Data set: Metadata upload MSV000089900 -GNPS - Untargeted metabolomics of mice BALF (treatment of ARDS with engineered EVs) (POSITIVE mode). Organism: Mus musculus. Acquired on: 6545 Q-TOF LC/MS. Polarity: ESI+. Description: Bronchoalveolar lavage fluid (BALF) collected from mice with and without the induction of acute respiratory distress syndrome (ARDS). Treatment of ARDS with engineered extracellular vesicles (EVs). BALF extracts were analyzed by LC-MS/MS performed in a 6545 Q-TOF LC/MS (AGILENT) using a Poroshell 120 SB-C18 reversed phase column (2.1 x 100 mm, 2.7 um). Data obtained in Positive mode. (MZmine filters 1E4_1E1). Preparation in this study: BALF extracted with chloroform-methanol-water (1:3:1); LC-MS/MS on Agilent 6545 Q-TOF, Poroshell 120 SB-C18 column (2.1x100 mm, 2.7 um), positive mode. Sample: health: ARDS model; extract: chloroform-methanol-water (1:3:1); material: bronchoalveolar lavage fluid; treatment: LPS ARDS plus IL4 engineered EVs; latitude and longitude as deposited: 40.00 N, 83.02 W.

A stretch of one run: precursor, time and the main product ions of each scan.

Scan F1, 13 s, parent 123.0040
75.0004:3 90.9565:6 95.0082:36 97.9619:14 100.9513:3 103.9755:10 104.9729:4 105.0026:24 108.9297:9 123.0045:100

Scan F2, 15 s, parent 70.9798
56.9653:3 70.9791:100

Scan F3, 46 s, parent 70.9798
50.0011:17 56.9634:12 70.9812:100

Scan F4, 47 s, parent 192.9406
84.9601:100 95.0076:10 100.9311:8 116.9312:7 146.9572:7 156.9594:7 165.8903:8 174.8842:7 174.9694:11 192.9383:16

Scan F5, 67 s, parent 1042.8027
66.0173:1 226.9486:5 226.9783:1 430.9182:1 498.8967:1 702.8580:1 906.8305:1 974.8055:2 975.3140:1 1042.7987:100

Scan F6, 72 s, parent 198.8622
80.9481:97 82.9447:59 149.9623:3 198.8624:100

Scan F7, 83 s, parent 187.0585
124.9361:100 124.9826:4 129.0676:8 187.0593:24

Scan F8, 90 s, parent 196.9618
80.9487:100 98.9846:99 166.9572:8 196.9598:44

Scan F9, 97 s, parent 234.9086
80.9478:15 82.9451:26 132.9868:2 135.0054:11 136.9298:3 160.9622:16 162.9982:100 216.9397:12 234.9106:47

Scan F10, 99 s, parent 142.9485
124.9378:13 142.9483:100

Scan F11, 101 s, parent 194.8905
83.0232:8 96.8716:4 98.0982:1 114.9105:3 152.8657:1 176.9339:6 194.8892:100

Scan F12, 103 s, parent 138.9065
80.9478:100 120.9525:3 138.9067:50

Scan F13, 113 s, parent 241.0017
57.0711:31 85.0147:20 115.0039:17 124.9366:53 142.9489:100 150.9677:42 150.9786:32 157.0340:35 159.0336:17 195.9226:30

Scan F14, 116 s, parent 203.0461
85.0121:19 85.0300:64 88.0399:22 94.9979:38 113.0088:64 113.0208:58 131.0179:21 139.0250:100 157.0363:57 167.0190:22

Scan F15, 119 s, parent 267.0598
71.0832:12 104.9911:28 128.9846:10 162.9983:47 164.9275:13 177.0237:38 186.9357:17 234.9679:16 248.9399:21 267.0580:100

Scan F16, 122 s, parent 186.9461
54.9248:4 109.0358:31 136.9299:7 154.9384:28 154.9826:1 167.0228:1 168.9576:65 169.0193:2 186.9447:100

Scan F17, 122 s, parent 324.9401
80.9456:3 113.0479:3 162.9959:3 226.9623:3 234.9265:3 252.9670:7 306.8748:8 306.9058:3 306.9932:12 324.9399:100

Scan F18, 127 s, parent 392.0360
124.9380:100 136.0622:7 180.0275:6 256.9784:9 278.0028:3 278.8556:5 290.0906:18 296.8190:4 374.0251:22 392.0383:40

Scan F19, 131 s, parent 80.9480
62.9627:1 66.9859:1 80.9480:100

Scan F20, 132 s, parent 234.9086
80.9466:2 136.9311:20 160.9574:3 198.8852:3 216.8635:3 216.8804:10 216.9377:17 217.1243:4 220.9239:10 234.9078:100

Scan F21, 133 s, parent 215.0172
80.9462:2 136.9306:3 182.9095:2 182.9391:14 196.8594:4 196.8878:15 196.9514:5 196.9725:5 200.9633:5 215.0166:100

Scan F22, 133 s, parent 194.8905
80.9454:5 117.0886:4 133.0826:14 135.0456:4 159.0106:13 162.9930:13 176.9668:6 176.9894:1 177.0147:5 194.8916:100

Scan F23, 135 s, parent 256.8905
80.9467:7 82.9438:10 138.9082:7 158.9182:3 172.9445:8 194.8852:6 218.8716:9 219.0130:3 238.9335:19 256.8921:100

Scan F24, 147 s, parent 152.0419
58.0650:63 59.0725:100 69.0067:17 87.9921:23 96.0178:56 105.9762:40 124.0141:3 135.0255:16 147.0236:4

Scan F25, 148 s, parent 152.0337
58.0658:100 59.0731:64 84.9599:64 86.0588:49 96.0179:85 96.9958:55 108.0789:22 119.9184:18 119.9356:45 122.9686:38

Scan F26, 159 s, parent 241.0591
55.0548:5 61.0397:100 76.9280:3 83.0468:4 124.9325:3 151.0148:2 181.0269:51 202.9095:3 203.9211:5

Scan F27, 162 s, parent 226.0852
78.9823:5 163.9137:11 180.0134:15 191.9365:13 194.8598:11 194.8858:14 207.9108:12 208.9081:6 208.9371:17 226.0856:100

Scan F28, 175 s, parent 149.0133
62.9825:3 72.9866:10 75.0012:6 84.9599:100 88.9817:5 92.9028:4 93.0124:19 100.9402:5 116.9769:12 120.9560:3

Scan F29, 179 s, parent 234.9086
166.9601:10 198.9034:4 200.8927:19 201.0306:7 216.8551:10 216.9191:5 216.9528:7 216.9808:13 217.0577:5 234.9077:100

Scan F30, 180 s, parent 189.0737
69.0184:45 84.9586:68 100.9898:41 114.9155:78 120.9532:81 143.0022:81 148.9607:45 152.9779:100 171.0627:89 189.0752:41

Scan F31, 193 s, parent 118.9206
62.9811:6 68.9812:6 84.9591:8 86.9590:16 90.9023:7 100.9303:3 101.0088:100 102.0070:5 110.0015:6 118.9211:50

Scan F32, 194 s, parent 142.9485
60.9848:4 82.9444:5 83.0203:4 84.9599:4 88.0213:2 98.9844:2 124.9373:8 124.9722:6 125.0722:2 142.9478:100

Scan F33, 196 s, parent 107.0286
74.9300:42 75.0014:18 77.0195:17 78.9950:8 88.9507:8 88.9879:3 89.0402:6 97.9576:30 105.0101:11 107.0288:100

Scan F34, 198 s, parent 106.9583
59.0071:71 70.9812:11 74.9304:100 75.0028:97 75.0283:24 76.9277:15 77.0182:51 88.9533:97 89.0195:35 91.0012:10

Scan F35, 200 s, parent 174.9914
56.9632:47 74.9287:24 84.9607:82 97.0636:17 100.9900:33 130.9658:16 138.9354:23 138.9633:28 142.9490:55 157.0480:100

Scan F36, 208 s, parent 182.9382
108.9885:5 132.8882:4 135.8587:2 136.9314:31 136.9542:2 164.9676:11 165.0525:1 172.9166:11 172.9854:1 182.9390:100

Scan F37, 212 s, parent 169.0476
55.0549:6 84.0430:3 90.9026:7 90.9592:3 109.0283:6 118.9204:51 122.9520:11 124.9029:4 133.0215:4 136.9315:100

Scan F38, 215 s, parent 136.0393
84.9602:4 91.9662:3 92.0482:11 112.9428:2 117.9309:4 117.9915:2 136.0400:100

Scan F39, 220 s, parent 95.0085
58.9523:7 73.0116:15 73.0457:1 92.9927:6 95.0090:100

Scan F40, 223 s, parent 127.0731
59.0063:25 64.9994:18 69.0331:34 75.0018:90 76.9272:45 76.9962:33 79.0125:100 92.9926:58 95.0074:50 109.0243:66

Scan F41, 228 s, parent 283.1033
125.0925:25 163.0368:100 179.0159:20 186.9035:24 187.0930:56 223.0717:99 236.9021:23 246.9234:25 255.1702:23 256.0899:20

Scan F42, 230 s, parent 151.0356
73.0273:10 84.9582:14 89.0006:6 116.9839:11 118.9868:35 122.9498:20 132.8869:40 132.9672:22 133.0253:42 151.0353:100

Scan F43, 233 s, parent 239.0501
83.0080:24 84.9589:13 100.0335:19 114.9497:21 118.9866:43 136.9265:19 143.0418:100 144.0464:11 154.9084:10 179.0158:31

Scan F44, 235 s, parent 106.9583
59.0075:59 59.0326:5 70.9812:8 74.9311:88 75.0027:100 78.9950:3 79.0526:7 88.9523:20 89.0176:9 89.1092:2

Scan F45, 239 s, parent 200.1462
84.9595:33 88.9558:11 118.9196:18 136.9319:100 140.0868:12 140.9833:11 142.1045:53 167.9590:16 182.1348:83 200.1461:66

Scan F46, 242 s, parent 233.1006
74.9292:27 84.9602:27 116.0692:24 136.9320:75 170.9589:7 200.9351:11 201.8870:11 204.9239:11 215.0894:71 233.1008:100

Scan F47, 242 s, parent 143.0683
59.0050:20 60.9499:18 62.9811:19 71.0112:18 74.9307:100 83.0084:35 87.9414:27 124.9805:18 134.9435:33 143.0648:20

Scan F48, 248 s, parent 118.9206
68.9823:15 74.9523:5 84.9589:10 86.9601:17 89.0012:3 90.9030:12 90.9301:3 90.9772:11 101.0088:100 118.9214:54

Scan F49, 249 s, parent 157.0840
74.9288:72 74.9521:4 92.8986:28 92.9739:90 101.9573:87 117.9270:74 120.9219:22 120.9519:18 138.9378:8 157.0855:100

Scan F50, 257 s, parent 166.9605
55.9909:22 58.9440:18 84.9596:55 88.9519:53 106.9728:24 120.9532:100 121.0834:58 122.9680:18 136.9867:18 148.9608:21

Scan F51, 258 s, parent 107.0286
74.9295:40 75.0025:16 77.0192:36 78.9514:2 88.9513:3 88.9890:4 89.0195:8 97.9548:6 105.0121:1 107.0287:100

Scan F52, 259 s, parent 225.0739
57.0318:28 84.9594:45 123.9075:52 140.9300:39 156.9560:92 174.9623:55 178.9120:38 180.8954:47 192.9414:100 206.9151:46

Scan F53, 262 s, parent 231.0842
84.9600:100 127.9259:28 150.9656:35 166.8986:19 182.9353:19 187.0589:21 198.9416:27 199.0585:20 212.9458:19 231.0852:47

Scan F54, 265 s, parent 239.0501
84.9601:17 100.0323:17 118.9851:71 122.9484:12 143.0417:100 172.8668:15 174.9569:14 187.8797:18 194.9971:14 205.8736:14

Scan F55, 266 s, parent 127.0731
62.9812:16 64.9970:24 75.0030:29 76.9274:26 76.9970:100 79.0131:66 79.0255:32 84.9601:14 95.0089:62 109.0261:49

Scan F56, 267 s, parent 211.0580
84.9589:100 118.9202:9 130.8874:14 136.9837:16 143.8886:32 164.9825:9 172.9350:25 174.8783:30 180.9945:27 190.8524:9

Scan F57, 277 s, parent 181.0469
78.9980:9 84.9584:100 85.1028:10 116.9291:10 120.9811:12 134.9419:22 145.0406:22 150.9680:9 162.9644:9 181.0466:8

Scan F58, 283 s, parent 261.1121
76.9244:13 80.9473:11 101.0103:7 148.9681:13 176.9387:9 205.0095:8 217.1030:15 224.9052:15 243.1002:13 261.1123:100

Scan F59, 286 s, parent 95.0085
62.9819:11 63.0426:8 63.9138:4 64.9870:3 66.9353:20 75.0003:6 76.9642:10 76.9951:9 92.9916:32 95.0085:100

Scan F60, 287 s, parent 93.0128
60.9517:3 74.9301:9 75.0033:3 84.9537:1 85.0393:2 90.9972:10 93.0124:100
